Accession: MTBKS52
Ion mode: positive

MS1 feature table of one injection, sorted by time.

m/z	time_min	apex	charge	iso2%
169.977	10.79	1.1e1	-	-
158.005	10.80	2.7e1	-	-
141.966	10.82	4.5e1	-	-
115.969	10.82	2.3e1	-	-
154.992	10.82	1.6e1	-	-
140.997	10.82	1.1e1	-	-
139.990	10.82	3.3e1	-	-
182.973	10.82	1.8e1	-	-
452.208	10.83	1.7e1	-	-
520.257	10.84	6.2e1	-	-
540.279	10.85	1.5e1	-	-
165.991	10.85	1.1e1	-	-
100.515	10.86	3.4e1	-	-
130.011	10.86	1.7e1	-	-
100.514	10.88	2.7e1	-	-
333.138	10.88	1.0e1	-	-
140.997	10.89	1.4e1	-	-
113.016	10.89	1.3e1	-	-
520.238	10.93	3.9e1	-	-
111.985	10.93	1.6e1	-	-
351.129	10.95	1.2e1	-	-
1046.467	10.95	1.1e1	-	-
111.525	10.97	2.2e1	-	-
182.975	10.97	2.1e1	-	-
348.130	10.97	1.1e1	-	-
186.962	10.98	3.1e1	-	-
115.969	10.98	2.6e1	-	-
141.967	10.99	3.6e1	-	-
141.002	11.00	1.7e1	-	-
141.961	11.01	3.6e1	-	-
143.964	11.01	2.5e1	-	-
130.014	11.01	1.5e1	-	-
156.998	11.03	1.3e1	-	-
112.524	11.03	1.2e1	-	-
145.963	11.03	1.1e1	-	-
110.023	11.04	2.8e1	-	-
505.219	11.04	2.1e1	-	-
113.019	11.05	1.3e1	-	-
595.263	11.05	1.0e1	-	-
184.986	11.06	2.6e1	-	-
100.512	11.06	2.1e1	-	-
577.247	11.07	2.8e1	-	-
333.127	11.07	1.3e1	-	-
283.202	11.08	4.7e1	-	-
479.262	11.09	3.9e1	-	-
1308.951	11.09	1.3e1	-	-
487.218	11.09	1.3e1	-	-
158.966	11.10	6.4e1	-	-
169.976	11.10	1.0e1	-	-
130.973	11.11	2.5e1	-	-
580.257	11.11	1.5e1	-	-
302.201	11.11	1.4e1	-	-
158.005	11.12	3.1e1	-	-
186.956	11.12	2.8e1	-	-
334.235	11.12	1.9e1	-	-
100.016	11.12	1.2e1	-	-
141.963	11.13	4.3e1	-	-
337.259	11.13	1.5e1	-	-
284.208	11.13	1.3e1	-	-
113.023	11.13	1.2e1	-	-
579.253	11.15	4.8e1	-	-
505.227	11.15	1.7e1	-	-
635.161	11.15	1.6e1	-	-
601.239	11.16	1.2e1	-	-
1352.959	11.17	1.8e1	-	-
637.143	11.17	1.3e1	-	-
1018.736	11.17	1.1e1	-	-
113.971	11.18	4.4e1	-	-
128.956	11.18	2.9e1	-	-
1014.448	11.18	1.9e1	-	-
113.017	11.18	1.6e1	-	-
596.264	11.18	1.0e1	-	-
633.154	11.19	1.8e1	-	-
130.014	11.19	1.7e1	-	-
101.073	11.19	1.4e1	-	-
158.962	11.20	6.1e1	-	-
139.992	11.20	3.7e1	-	-
361.223	11.20	2.5e1	-	-
542.292	11.20	1.8e1	-	-
115.969	11.20	1.8e1	-	-
154.984	11.20	1.6e1	-	-
1308.957	11.20	1.0e1	-	-
1015.218	11.20	1.2e1	-	-
302.208	11.20	1.2e1	-	-
159.972	11.20	1.1e1	-	-
1014.966	11.21	1.9e1	-	-
1357.959	11.21	1.4e1	-	-
111.523	11.22	3.2e1	-	-
1352.263	11.23	2.2e1	-	-
143.960	11.24	1.7e1	-	-
343.214	11.24	1.7e1	-	-
113.021	11.24	1.6e1	-	-
558.135	11.25	1.1e1	-	-
186.962	11.25	3.1e1	-	-
283.197	11.26	6.3e1	-	-
1014.726	11.27	1.9e1	-	-
301.204	11.28	4.8e1	-	-
482.308	11.28	1.8e1	-	-
1018.468	11.28	1.7e1	-	-
1351.949	11.29	1.1e1	-	-
